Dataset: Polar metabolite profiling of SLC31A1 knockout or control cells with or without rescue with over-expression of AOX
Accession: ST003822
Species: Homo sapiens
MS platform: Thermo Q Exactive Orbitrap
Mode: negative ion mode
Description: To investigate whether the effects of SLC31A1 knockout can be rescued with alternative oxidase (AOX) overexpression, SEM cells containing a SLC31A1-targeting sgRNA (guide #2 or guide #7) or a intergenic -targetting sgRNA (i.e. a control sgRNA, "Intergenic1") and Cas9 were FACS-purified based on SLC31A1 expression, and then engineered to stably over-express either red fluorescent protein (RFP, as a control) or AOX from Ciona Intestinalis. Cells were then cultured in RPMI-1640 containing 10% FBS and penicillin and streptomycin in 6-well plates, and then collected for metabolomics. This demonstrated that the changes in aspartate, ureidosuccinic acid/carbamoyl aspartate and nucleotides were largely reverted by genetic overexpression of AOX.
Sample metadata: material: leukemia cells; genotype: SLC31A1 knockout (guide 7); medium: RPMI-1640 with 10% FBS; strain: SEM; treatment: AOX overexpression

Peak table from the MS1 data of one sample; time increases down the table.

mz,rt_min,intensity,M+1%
179.000,3.09,4.2e5,-
382.974,3.09,3.9e5,-
165.997,3.09,3.5e5,-
71.014,3.09,3.3e5,-
462.901,3.09,3.3e5,-
426.899,3.09,2.7e5,-
151.994,3.09,2.6e5,-
448.920,3.09,2.5e5,-
140.971,3.09,2.2e5,-
766.546,3.09,2.0e5,-
263.955,3.09,1.4e5,-
224.987,3.09,1.2e5,-
281.078,3.09,7.5e4,-
396.999,3.11,6.9e5,25
552.936,3.11,1.3e5,-
152.972,3.11,1.5e6,-
426.968,3.11,9.8e5,-
151.964,3.11,9.6e5,-
184.970,3.11,3.7e5,-
149.000,3.11,3.6e5,-
165.993,3.11,3.5e5,-
876.870,3.11,3.4e5,31
152.983,3.11,3.0e5,-
106.736,3.11,2.7e5,-
186.965,3.11,2.7e5,-
269.031,3.11,2.4e5,-
124.003,3.11,1.9e5,-
349.010,3.11,1.8e5,-
404.930,3.11,1.2e5,-
597.014,3.11,1.0e5,-
455.971,3.11,9.7e4,-
426.962,3.14,7.4e5,-
260.923,3.14,6.0e5,-
76.970,3.14,4.0e5,-
332.007,3.14,3.6e5,-
85.030,3.14,2.8e5,-
133.051,3.14,2.8e5,-
425.997,3.14,2.7e5,-
265.029,3.14,2.2e5,-
83.991,3.14,2.1e5,-
